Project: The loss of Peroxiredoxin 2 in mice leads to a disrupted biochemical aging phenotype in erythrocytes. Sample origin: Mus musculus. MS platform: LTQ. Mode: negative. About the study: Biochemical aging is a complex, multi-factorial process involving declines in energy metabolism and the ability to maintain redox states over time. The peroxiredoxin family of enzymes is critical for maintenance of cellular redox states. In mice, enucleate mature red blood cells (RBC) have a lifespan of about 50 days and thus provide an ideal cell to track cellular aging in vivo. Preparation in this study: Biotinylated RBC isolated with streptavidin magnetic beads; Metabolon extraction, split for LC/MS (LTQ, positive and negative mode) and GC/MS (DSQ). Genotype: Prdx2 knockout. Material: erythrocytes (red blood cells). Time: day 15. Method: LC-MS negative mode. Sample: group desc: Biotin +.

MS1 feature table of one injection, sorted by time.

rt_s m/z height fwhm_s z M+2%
336 829.7 5.2e3 3 - -
336 643.3 4.8e3 2 - -
336 600.6 4.3e3 5 - -
336 824.3 2.5e3 2 - -
336 791.6 8.9e3 3 - -
336 888.3 8.8e3 9 - -
336 507.7 8.5e3 2 - -
336 466.5 3.8e3 2 - -
336 470.3 3.5e3 4 - -
337 394.4 1.3e4 3 - -
337 117.1 1.2e4 8 - -
337 119.1 1.1e4 4 - -
337 465.2 8.1e3 6 - -
337 148.2 6.7e3 3 - -
337 430.8 6.3e3 4 - -
337 463.9 6.0e3 8 - -
337 589.7 4.3e3 2 - -
337 262.3 3.3e3 3 - -
337 482.5 1.2e4 4 - -
337 605.7 1.2e4 4 - -
337 423.0 1.2e4 4 - -
337 506.1 1.1e4 6 - -
337 155.1 8.7e3 23 - -
337 138.2 8.0e3 6 - -
337 108.0 6.8e3 7 - -
337 544.0 6.6e3 4 - -
337 361.4 5.5e3 3 - -
337 116.2 5.3e3 7 - -
337 217.2 5.0e3 2 - -
337 574.1 1.3e4 2 - -
337 621.6 1.3e4 7 - -
337 407.7 1.2e4 2 - -
337 622.7 1.1e4 3 - -
337 376.4 9.0e3 6 - -
337 354.6 8.5e3 5 - -
337 197.1 7.9e3 6 - -
337 796.2 5.3e3 5 - -
337 337.1 4.9e3 4 - -
337 577.5 3.5e3 4 - -
338 584.4 1.1e4 2 - -
338 203.3 1.1e4 3 - -
338 762.5 8.5e3 2 - -
338 607.7 7.1e3 2 - -
338 443.4 6.9e3 4 - -
338 436.3 5.8e3 4 - -
338 572.6 5.5e3 3 - -
338 905.3 4.8e3 4 - -
338 231.0 1.3e4 2 - -
338 338.3 9.6e3 3 - -
338 520.6 8.4e3 3 - -
338 412.4 8.3e3 3 - -
338 632.4 8.2e3 4 - -
338 582.1 7.7e3 2 - -
338 191.1 7.7e3 3 - -
338 355.7 7.7e3 7 - -
338 512.4 7.0e3 4 - -
338 210.3 6.3e3 5 - -
338 798.9 4.4e3 4 - -
339 766.5 1.1e4 2 - -
339 480.4 9.8e3 1 - -
339 338.8 9.8e3 4 - -
339 412.9 7.0e3 4 - -
339 661.2 6.8e3 3 - -
339 895.1 6.8e3 4 - -
339 531.5 6.1e3 4 - -
339 877.5 9.0e3 4 1 -
339 849.2 6.8e3 2 - -
339 118.2 5.0e3 3 - -
339 458.3 4.2e3 4 - -
339 902.5 4.0e3 5 - -
339 630.0 6.2e3 2 - -
339 342.4 5.5e3 7 - -
339 906.0 5.4e3 4 - -
339 367.1 5.3e3 3 - -
339 590.6 3.9e3 4 - -
340 353.4 1.2e4 3 - -
340 816.4 1.1e4 5 - -
340 419.5 1.1e4 4 - -
340 803.3 1.1e4 2 - -
340 474.5 1.1e4 4 - -
340 593.7 9.0e3 3 - -
340 687.1 9.0e3 2 - -
340 721.5 8.7e3 8 - -
340 845.2 8.6e3 3 - -
340 904.3 8.1e3 4 - -
340 925.3 7.5e3 7 - -
340 413.3 6.4e3 10 - -
340 374.3 6.1e3 6 - -
340 383.4 5.8e3 2 - -
340 596.4 5.8e3 4 - -
340 707.7 5.1e3 7 - -
340 289.3 5.0e3 3 - -
340 591.9 4.4e3 4 - -
340 711.1 3.3e3 3 - -
340 647.6 1.2e4 8 - -
340 886.2 1.2e4 10 - -
340 343.4 1.0e4 3 - -
340 429.3 9.0e3 2 - -
340 736.7 6.8e3 3 1 -
340 668.5 5.3e3 2 - -
340 694.1 3.6e3 1 - -
340 449.5 3.5e3 5 - -
340 140.2 2.5e3 3 - -
341 325.3 1.0e4 4 - -
341 410.5 7.9e3 7 - -
341 424.4 7.6e3 6 - -
341 300.5 5.8e3 4 - -
341 244.1 4.8e3 5 - -
341 226.3 4.6e3 2 - -
341 384.4 4.5e3 4 - -
341 465.6 4.3e3 3 - -
341 389.4 4.1e3 5 - -
341 689.2 4.1e3 4 - -
341 100.2 4.1e3 22 - -
341 462.6 3.9e3 9 - -
341 202.2 3.2e3 4 - -
341 262.3 2.9e3 7 - -
341 526.3 1.0e4 1 - -
341 228.3 8.7e3 11 - -
341 822.2 8.2e3 12 - -
341 826.4 8.1e3 6 - -
341 527.3 7.0e3 4 - -
341 399.4 5.9e3 5 - -
341 555.5 4.9e3 4 - -
341 235.2 4.8e3 10 - -
341 385.5 4.8e3 8 - -
341 585.4 4.6e3 5 - -
341 154.2 4.3e3 2 - -
341 908.0 4.3e3 4 - -
341 767.3 3.7e3 6 - -
341 587.6 3.6e3 4 - -
341 357.0 1.1e4 2 - -
341 388.3 7.7e3 4 - -
341 348.4 6.9e3 9 - -
341 592.6 6.5e3 10 - -
341 340.5 5.3e3 10 - -
341 370.4 4.7e3 9 - -
341 263.3 3.4e3 2 - -
341 549.4 3.2e3 2 - -
341 558.4 2.5e3 2 - -
342 359.4 1.3e4 12 - -
342 863.3 9.5e3 5 - -
342 141.1 6.4e3 16 - -
342 690.5 5.9e3 6 - -
342 310.6 5.8e3 5 - -
342 425.5 5.7e3 3 - -
342 291.4 5.3e3 14 - -
342 869.1 4.5e3 3 - -
342 676.8 4.2e3 5 - -
342 206.8 4.0e3 5 - -
342 538.7 4.0e3 7 - -
342 752.4 3.9e3 7 - -
342 926.1 3.8e3 3 - -
342 910.1 3.7e3 5 - -
342 606.8 3.7e3 3 - -
342 456.4 3.2e3 3 - -
342 613.5 3.0e3 7 - -
342 216.5 2.9e3 4 - -
342 393.5 6.1e3 6 - -
342 904.7 4.1e3 4 - -
342 305.4 2.7e3 9 - -
342 216.2 2.6e3 4 - -
342 781.1 2.5e3 4 - -
343 392.7 1.2e4 5 - -
343 847.5 8.8e3 5 - -
343 667.8 7.9e3 2 - -
343 418.4 7.7e3 9 - -
343 722.8 6.6e3 5 - -
343 352.4 5.9e3 11 - -
343 463.5 5.6e3 3 - -
343 223.2 5.6e3 15 - -
343 521.5 4.8e3 3 - -
343 203.2 3.9e3 4 - -
343 457.3 3.8e3 4 - -
343 892.0 3.7e3 5 - -
343 656.8 3.7e3 4 - -
343 484.3 3.5e3 3 - -
343 361.3 3.1e3 8 - -
343 714.7 3.1e3 5 - -
343 337.4 2.7e3 5 - -
343 598.4 2.6e3 2 - -
343 556.3 2.5e3 3 - -
343 507.6 7.2e3 5 - -
343 144.3 6.5e3 15 - -
343 706.8 4.8e3 5 - -
343 267.3 4.8e3 12 - -
343 414.4 4.4e3 3 - -
343 674.5 3.9e3 2 - -
343 701.1 2.8e3 4 - -
343 336.5 2.7e3 4 - -
343 845.5 8.6e3 3 - -
343 448.5 8.4e3 4 - -
343 326.5 8.2e3 5 - -
343 471.4 4.5e3 8 - -
343 608.8 3.7e3 7 - -
343 272.5 3.5e3 3 - -
343 693.7 3.4e3 3 - -
343 426.7 3.3e3 10 - -
343 850.4 2.7e3 2 - -
344 314.3 7.8e3 7 - -
344 369.3 7.4e3 7 - -
344 258.5 5.5e3 9 - -
344 389.0 4.9e3 7 - -
344 630.5 3.1e3 3 - -
344 421.5 2.9e3 2 - -
344 618.0 8.9e3 2 - -
344 302.5 5.6e3 2 - -
344 695.4 5.1e3 5 - -
344 563.6 5.1e3 8 - -
344 392.0 5.1e3 2 - -
344 827.5 4.0e3 6 - -
344 579.7 3.9e3 5 - -
344 396.5 3.6e3 6 - -
344 415.9 3.5e3 3 - -
344 906.4 3.1e3 3 - -
344 589.9 2.8e3 4 - -
344 881.5 2.6e3 5 - -
345 862.3 1.3e4 4 - -
345 168.2 6.6e3 5 - -
345 508.3 4.1e3 4 - -
345 466.7 3.8e3 3 - -
345 385.0 3.0e3 2 - -
345 722.0 6.0e3 9 - -
345 692.5 5.1e3 10 - -
345 400.2 4.8e3 3 - -
345 689.6 4.8e3 3 - -
345 512.2 3.6e3 3 - -
345 493.5 3.2e3 4 - -
345 530.4 3.2e3 2 - -
345 733.5 3.0e3 4 - -
346 847.1 8.7e3 4 - -
346 373.6 6.7e3 2 - -
346 749.5 5.4e3 11 - -
346 261.3 5.4e3 8 - -
346 803.6 4.3e3 6 - -
346 619.9 4.2e3 4 - -
346 804.4 3.9e3 11 - -
346 386.8 3.3e3 2 - -
346 632.4 2.5e3 3 - -
346 384.3 1.8e3 3 - -
346 890.1 1.0e4 6 - -
346 452.4 9.5e3 2 - -
346 593.8 9.1e3 2 - -
346 126.1 4.8e3 12 - -
346 578.3 3.4e3 3 - -
346 681.9 3.4e3 7 - -
346 217.2 3.2e3 6 - -
346 236.3 9.7e3 7 - -
346 329.5 8.4e3 8 - -
346 848.0 8.3e3 2 - -
346 439.4 5.1e3 3 - -
346 358.2 4.7e3 5 - -
346 433.2 3.8e3 6 - -
346 208.3 3.2e3 17 - -
346 307.3 3.1e3 15 - -
346 467.5 3.0e3 4 - -
346 522.1 2.7e3 3 - -
346 686.5 2.4e3 4 - -
347 806.0 9.0e3 4 - -
347 806.9 7.9e3 4 - -
347 695.0 5.8e3 11 1 -
347 611.4 5.1e3 5 - -
347 338.5 4.8e3 4 - -
347 705.2 4.2e3 4 - -
347 394.8 4.2e3 4 - -
347 701.7 4.1e3 8 - -
347 323.3 4.0e3 6 - -
347 422.2 3.7e3 5 - -
347 674.7 2.9e3 3 - -
347 224.2 2.6e3 6 - -
347 537.6 1.0e4 16 - -
347 392.9 9.2e3 7 - -
347 497.7 8.0e3 3 1 -
347 691.5 8.0e3 3 - -
347 275.1 6.9e3 5 - -
347 464.5 6.5e3 8 - -
347 660.7 6.4e3 5 - -
347 300.4 5.2e3 9 - -
347 467.3 5.1e3 7 - -
347 237.2 5.0e3 8 - -
347 408.4 4.7e3 4 - -
347 654.5 3.6e3 4 - -
347 510.7 3.5e3 2 - -
347 658.9 3.4e3 4 - -
347 600.4 3.2e3 5 - -
347 593.4 2.8e3 2 - -
347 272.5 2.5e3 3 - -
347 308.2 1.8e3 4 - -
348 372.6 8.2e3 8 - -
348 823.1 4.4e3 12 - -
348 578.9 4.0e3 3 - -
348 743.5 3.8e3 7 - -
348 678.1 3.5e3 3 - -
348 209.3 3.2e3 4 - -
348 925.9 2.8e3 3 - -
348 742.6 2.6e3 6 - -
348 328.8 9.5e3 2 - -
348 747.5 8.9e3 9 - -
348 793.2 6.6e3 6 - -
348 805.3 6.1e3 5 - -
348 463.3 4.6e3 2 - -
348 750.6 3.7e3 3 - -
349 556.3 7.9e3 8 1 -
349 709.9 6.1e3 4 - -
349 543.2 2.4e3 4 - -
349 740.5 1.2e4 8 - -
349 496.4 7.7e3 3 - -
349 392.4 7.0e3 5 - -
349 562.5 5.6e3 7 - -
349 745.4 5.4e3 3 - -
349 732.6 5.1e3 14 - -
349 128.2 5.0e3 8 - -
349 393.6 5.0e3 6 - -
349 538.5 4.8e3 4 - -
349 234.3 4.7e3 4 - -
349 689.1 4.6e3 7 - -
349 903.7 4.6e3 18 - -
349 706.3 2.9e3 8 - -
349 233.2 1.0e4 5 - -
349 696.9 1.0e4 3 - -
349 720.7 9.1e3 6 - -
349 528.3 7.4e3 2 - -
349 497.3 6.4e3 2 - -
349 195.1 5.5e3 5 - -
349 705.8 5.0e3 4 - -
349 570.4 5.0e3 3 - -
349 202.3 3.8e3 7 - -
349 355.4 3.5e3 3 - -
349 216.3 3.1e3 2 - -
349 626.0 3.1e3 10 - -
350 505.8 8.8e3 3 - -
350 821.2 8.7e3 7 - -
350 708.6 6.8e3 6 - -
350 722.7 5.2e3 4 - -
350 209.1 4.8e3 16 - -
350 694.7 4.7e3 6 - -
350 693.6 4.4e3 4 - -
350 704.4 3.7e3 3 - -
350 804.1 3.5e3 5 - -
350 752.8 3.5e3 4 - -
350 879.1 3.4e3 4 - -
350 658.6 3.4e3 3 - -
350 800.3 3.0e3 3 - -
350 741.6 5.8e3 5 - -
350 883.4 5.7e3 6 - -
350 580.2 5.6e3 4 - -
350 193.1 5.5e3 9 - -
350 399.5 5.4e3 4 - -
350 373.8 5.1e3 3 - -
350 780.9 4.6e3 4 - -
350 593.7 4.5e3 3 - -
350 176.2 4.3e3 20 - -
350 878.3 3.7e3 4 - -
350 194.2 3.2e3 3 - -
351 806.2 8.3e3 4 - -
351 817.4 7.0e3 8 - -
351 475.2 6.7e3 3 - -
351 425.5 6.2e3 6 - -
351 737.5 5.8e3 7 - -
351 628.4 5.6e3 3 - -
351 595.2 5.1e3 9 - -
351 360.4 3.9e3 8 - -
351 867.2 2.4e3 2 - -
351 471.4 2.3e3 2 - -
351 884.1 1.1e4 6 - -
351 505.4 8.4e3 4 - -
351 837.4 7.5e3 14 1 -
351 259.2 7.0e3 5 - -
351 421.4 5.4e3 4 - -
351 160.2 5.4e3 3 - -
351 463.6 4.7e3 7 - -
351 616.5 4.6e3 7 - -
351 679.5 4.5e3 3 - -
351 612.6 4.5e3 5 - -
351 495.6 4.2e3 9 - -
351 494.8 3.9e3 8 - -
351 611.6 3.8e3 11 - -
351 441.4 3.5e3 3 - -
351 795.6 2.9e3 5 - -
352 746.5 1.1e4 7 - -
352 695.6 6.9e3 4 - -
352 691.5 6.1e3 5 - -
352 845.2 5.6e3 12 - -
352 535.7 5.6e3 8 - -
352 354.8 5.0e3 3 - -
352 296.3 4.4e3 7 - -
352 882.5 3.0e3 2 - -
352 827.6 2.8e3 3 - -
352 449.4 2.7e3 8 - -
352 503.4 1.8e3 4 - -
352 460.5 8.7e3 10 - -
352 464.7 7.8e3 6 - -
352 181.2 7.3e3 42 - -
352 258.8 5.8e3 6 - -
352 852.5 5.5e3 4 1 -
352 170.2 5.0e3 9 - -
352 422.6 4.8e3 8 - -
352 584.3 4.5e3 2 - -
352 724.7 4.4e3 6 - -
352 154.2 4.1e3 11 - -
